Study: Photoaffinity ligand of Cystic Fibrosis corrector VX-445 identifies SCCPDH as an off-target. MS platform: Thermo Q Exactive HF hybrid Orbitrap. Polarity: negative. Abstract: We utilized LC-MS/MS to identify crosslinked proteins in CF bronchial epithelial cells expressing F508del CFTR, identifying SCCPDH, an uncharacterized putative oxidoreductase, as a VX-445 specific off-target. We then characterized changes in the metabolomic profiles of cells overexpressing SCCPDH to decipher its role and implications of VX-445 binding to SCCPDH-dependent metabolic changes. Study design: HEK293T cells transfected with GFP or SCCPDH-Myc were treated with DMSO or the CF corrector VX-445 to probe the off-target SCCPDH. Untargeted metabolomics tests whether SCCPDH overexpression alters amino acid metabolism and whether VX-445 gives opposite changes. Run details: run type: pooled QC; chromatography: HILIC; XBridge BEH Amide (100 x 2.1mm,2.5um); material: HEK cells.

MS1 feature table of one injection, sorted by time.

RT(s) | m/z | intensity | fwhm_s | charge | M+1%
424 | 497.1726 | 4.2e4 | 4 | - | -
424 | 378.0197 | 3.3e4 | 4 | - | -
424 | 138.9841 | 7.4e4 | 7 | - | -
424 | 229.9371 | 4.7e4 | 6 | - | -
424 | 202.9973 | 8.7e4 | 7 | - | -
424 | 235.0038 | 5.9e4 | 7 | - | -
424 | 186.9335 | 3.8e4 | 6 | - | -
424 | 233.9300 | 3.4e4 | 7 | - | -
424 | 334.9974 | 3.2e4 | 9 | - | -
424 | 390.8705 | 3.1e4 | 9 | - | -
425 | 193.9074 | 1.7e5 | 5 | - | -
425 | 302.0519 | 8.2e4 | 5 | 1 | 14
425 | 251.9133 | 7.9e4 | 4 | - | -
425 | 285.0008 | 4.7e4 | 7 | - | -
425 | 252.9945 | 4.0e4 | 7 | - | -
425 | 489.7632 | 3.5e4 | 10 | - | -
425 | 334.9704 | 3.3e4 | 3 | - | -
425 | 178.8838 | 1.8e5 | 5 | - | -
425 | 211.9102 | 5.2e4 | 5 | - | -
425 | 190.9512 | 5.0e4 | 4 | - | -
425 | 431.0157 | 3.1e4 | 11 | - | -
425 | 367.0032 | 4.0e4 | 9 | - | -
425 | 305.9005 | 3.4e4 | 3 | - | -
425 | 244.9597 | 1.4e5 | 6 | - | -
425 | 371.0660 | 7.3e4 | 5 | - | -
425 | 196.8945 | 6.4e4 | 5 | - | -
425 | 356.9525 | 6.2e4 | 4 | - | -
425 | 216.8536 | 8.0e4 | 7 | - | -
426 | 378.9345 | 3.6e4 | 5 | - | -
427 | 178.9722 | 7.0e4 | 8 | - | -
428 | 134.0465 | 6.5e4 | 94 | - | -
428 | 346.9934 | 5.3e4 | 7 | - | -
431 | 373.2095 | 1.2e5 | 6 | 1 | 19
432 | 434.2147 | 3.2e4 | 5 | - | -
432 | 116.9202 | 4.0e4 | 12 | - | -
433 | 173.9257 | 4.5e4 | 14 | - | -
433 | 118.0502 | 1.8e5 | 1 | - | -
433 | 127.0506 | 7.0e4 | 6 | - | -
434 | 171.9464 | 5.8e4 | 8 | - | -
436 | 374.0942 | 5.5e4 | 5 | - | -
436 | 106.0406 | 5.2e4 | 1 | - | -
436 | 347.0753 | 3.7e4 | 6 | - | -
436 | 192.0333 | 4.6e4 | 7 | - | -
437 | 430.1568 | 1.2e5 | 4 | 1 | 16
437 | 252.0256 | 5.8e4 | 8 | - | -
437 | 146.9653 | 4.9e4 | 19 | - | -
437 | 336.9935 | 3.2e4 | 13 | - | -
437 | 188.9812 | 3.2e4 | 14 | - | -
438 | 203.0283 | 1.9e5 | 9 | - | -
438 | 231.0985 | 1.4e5 | 5 | 1 | 10
438 | 101.9335 | 1.1e5 | 17 | - | -
438 | 215.1035 | 5.9e4 | 5 | - | -
438 | 405.0182 | 3.9e4 | 15 | - | -
438 | 110.9845 | 1.4e5 | 9 | - | -
438 | 144.9911 | 4.7e4 | 14 | - | -
438 | 230.0434 | 3.4e4 | 6 | - | -
438 | 285.0009 | 3.2e4 | 14 | - | -
438 | 391.0020 | 3.2e4 | 18 | - | -
438 | 200.9732 | 2.1e5 | 11 | - | -
439 | 400.1317 | 6.4e4 | 7 | - | -
439 | 245.0951 | 5.6e4 | 5 | - | -
439 | 159.0769 | 4.4e4 | 5 | - | -
439 | 327.0052 | 4.3e4 | 9 | - | -
439 | 319.0022 | 3.6e4 | 15 | - | -
439 | 329.0050 | 3.5e4 | 11 | - | -
439 | 92.9957 | 1.0e5 | 14 | - | -
439 | 202.9973 | 1.0e5 | 12 | - | -
439 | 327.0787 | 9.5e4 | 9 | - | -
439 | 409.0791 | 8.9e4 | 6 | - | -
439 | 410.0873 | 6.8e4 | 7 | - | -
439 | 291.0077 | 5.0e4 | 15 | - | -
439 | 185.0064 | 4.8e4 | 13 | - | -
439 | 308.9982 | 4.3e4 | 15 | - | -
439 | 325.9977 | 4.2e4 | 8 | - | -
439 | 332.0320 | 4.1e4 | 5 | - | -
439 | 226.9945 | 3.8e4 | 14 | - | -
439 | 209.0038 | 3.7e4 | 14 | - | -
439 | 134.0169 | 3.1e4 | 12 | - | -
439 | 401.0057 | 3.1e4 | 16 | 1 | 37
439 | 302.0214 | 1.8e5 | 6 | 1 | 15
439 | 378.0374 | 1.2e5 | 5 | 1 | 25
439 | 240.0207 | 1.0e5 | 6 | - | -
439 | 272.9946 | 7.7e4 | 11 | - | -
439 | 173.9858 | 6.8e4 | 7 | - | -
439 | 114.9333 | 6.7e4 | 15 | - | -
439 | 176.0090 | 6.4e4 | 11 | - | -
439 | 130.9919 | 4.7e4 | 14 | - | -
439 | 305.0232 | 4.0e4 | 11 | - | -
439 | 262.9735 | 3.6e4 | 8 | - | -
439 | 383.0149 | 3.3e4 | 11 | - | -
439 | 216.0277 | 3.2e4 | 7 | - | -
440 | 155.9753 | 9.4e4 | 6 | - | -
440 | 237.1092 | 8.7e4 | 5 | - | -
440 | 72.0091 | 6.0e4 | 7 | - | -
440 | 119.0472 | 4.8e4 | 6 | - | -
440 | 256.9848 | 4.8e4 | 8 | - | -
440 | 355.0199 | 4.3e4 | 13 | - | -
440 | 337.0345 | 4.0e4 | 9 | - | -
440 | 176.9974 | 4.0e4 | 13 | - | -
440 | 129.9356 | 3.3e4 | 12 | - | -
440 | 468.1190 | 3.3e4 | 8 | - | -
440 | 399.0094 | 3.2e4 | 13 | - | -
440 | 217.0128 | 3.1e4 | 8 | - | -
440 | 170.9905 | 2.3e5 | 13 | 1 | 6
440 | 260.0947 | 8.4e4 | 9 | - | -
440 | 304.0789 | 7.5e4 | 5 | 1 | 34
440 | 412.0875 | 5.6e4 | 6 | - | -
440 | 341.0043 | 5.3e4 | 15 | - | -
440 | 323.0137 | 4.7e4 | 14 | - | -
440 | 304.9852 | 4.1e4 | 9 | - | -
440 | 241.0105 | 4.0e4 | 15 | - | -
440 | 317.0066 | 3.3e4 | 16 | - | -
440 | 173.0926 | 1.7e5 | 6 | 1 | 8
440 | 217.9759 | 1.1e5 | 8 | - | -
440 | 259.9792 | 7.8e4 | 5 | - | -
440 | 232.9312 | 6.3e4 | 12 | 1 | 20
440 | 238.0098 | 5.3e4 | 11 | - | -
440 | 299.0162 | 3.4e4 | 13 | - | -
440 | 291.0237 | 3.3e4 | 5 | - | -
440 | 117.7344 | 3.1e4 | 6 | - | -
441 | 106.0406 | 4.7e4 | 2 | - | -
441 | 128.9963 | 3.3e4 | 14 | - | -
442 | 273.0170 | 3.9e4 | 13 | - | -
442 | 291.0291 | 3.8e4 | 5 | - | -
442 | 235.0040 | 3.7e4 | 13 | - | -
442 | 351.0088 | 3.3e4 | 17 | - | -
442 | 550.1198 | 3.2e4 | 5 | - | -
442 | 99.9258 | 2.1e5 | 19 | - | -
442 | 358.1358 | 2.0e5 | 6 | 1 | 18
442 | 903.4663 | 7.4e4 | 7 | 2 | 120
442 | 216.8536 | 6.1e4 | 18 | - | -
442 | 118.9261 | 4.2e4 | 15 | - | -
442 | 267.0104 | 3.6e4 | 14 | - | -
442 | 437.0237 | 3.3e4 | 13 | - | -
442 | 349.0128 | 3.3e4 | 15 | - | -
442 | 239.0772 | 6.4e4 | 6 | - | -
443 | 286.9962 | 3.3e4 | 12 | - | -
443 | 203.1035 | 3.9e4 | 7 | - | -
443 | 142.0503 | 3.4e4 | 6 | - | -
444 | 275.0542 | 1.7e5 | 6 | 1 | 11
444 | 135.0292 | 1.4e5 | 7 | - | -
444 | 302.0730 | 9.1e4 | 6 | - | -
444 | 292.0003 | 3.2e4 | 5 | - | -
445 | 105.0188 | 3.6e4 | 13 | - | -
445 | 186.0379 | 1.7e5 | 14 | 1 | 8
445 | 243.0986 | 1.5e5 | 6 | 1 | 14
446 | 135.0292 | 1.5e5 | 4 | - | -
446 | 260.9583 | 1.5e5 | 4 | 1 | 11
446 | 109.9332 | 3.1e4 | 5 | - | -
446 | 187.9414 | 1.5e5 | 14 | - | -
446 | 96.9696 | 1.2e5 | 20 | - | -
446 | 155.9514 | 3.4e4 | 11 | - | -
446 | 173.9493 | 3.3e4 | 5 | - | -
446 | 194.9055 | 7.8e4 | 14 | - | -
446 | 156.9466 | 5.2e4 | 5 | - | -
446 | 219.9548 | 4.1e4 | 6 | - | -
447 | 115.0030 | 5.4e4 | 12 | - | -
447 | 321.0496 | 7.1e4 | 5 | - | -
447 | 138.9841 | 1.2e5 | 8 | - | -
447 | 216.0875 | 3.1e4 | 7 | - | -
447 | 96.9696 | 1.1e5 | 6 | - | -
447 | 374.0942 | 3.9e4 | 5 | - | -
448 | 152.9999 | 6.1e4 | 5 | - | -
448 | 410.0323 | 4.2e4 | 10 | - | -
448 | 347.0752 | 3.6e4 | 5 | - | -
448 | 343.0480 | 3.2e4 | 8 | - | -
449 | 134.8940 | 1.6e5 | 19 | - | -
449 | 136.8909 | 5.3e4 | 10 | - | -
449 | 240.0514 | 4.8e4 | 8 | - | -
449 | 342.0445 | 2.3e5 | 10 | - | -
450 | 115.9200 | 1.7e5 | 4 | - | -
450 | 372.9742 | 3.3e4 | 10 | - | -
450 | 419.9881 | 4.8e4 | 7 | - | -
453 | 290.0885 | 4.2e4 | 9 | 1 | 13
455 | 211.0011 | 4.4e4 | 6 | - | -
456 | 118.9235 | 5.4e4 | 16 | - | -
457 | 116.9202 | 3.7e4 | 15 | - | -
461 | 96.9696 | 1.1e5 | 8 | - | -
462 | 128.0346 | 6.4e4 | 1 | - | -
462 | 173.9257 | 4.4e4 | 16 | - | -
463 | 377.0859 | 5.1e4 | 3 | 1 | 13
463 | 341.1091 | 3.8e4 | 5 | - | -
463 | 128.0345 | 1.9e5 | 1 | - | -
463 | 230.0393 | 3.6e4 | 3 | - | -
463 | 387.1148 | 1.4e5 | 5 | - | -
463 | 213.0491 | 1.1e5 | 4 | 1 | 6
463 | 404.1051 | 6.1e4 | 3 | - | -
463 | 265.0209 | 3.7e4 | 2 | - | -
464 | 138.9841 | 9.9e4 | 2 | - | -
464 | 487.1785 | 9.5e4 | 3 | 1 | 23
464 | 313.1133 | 1.3e5 | 3 | 1 | 11
464 | 227.9842 | 3.4e4 | 2 | - | -
464 | 244.9868 | 4.4e4 | 6 | - | -
464 | 331.9956 | 4.4e4 | 4 | - | -
464 | 99.9258 | 1.3e5 | 6 | - | -
465 | 336.0792 | 5.3e4 | 3 | - | -
465 | 291.1313 | 4.9e4 | 3 | - | -
465 | 200.9970 | 4.5e4 | 7 | - | -
465 | 145.0677 | 3.7e4 | 4 | - | -
465 | 96.9696 | 1.8e5 | 4 | - | -
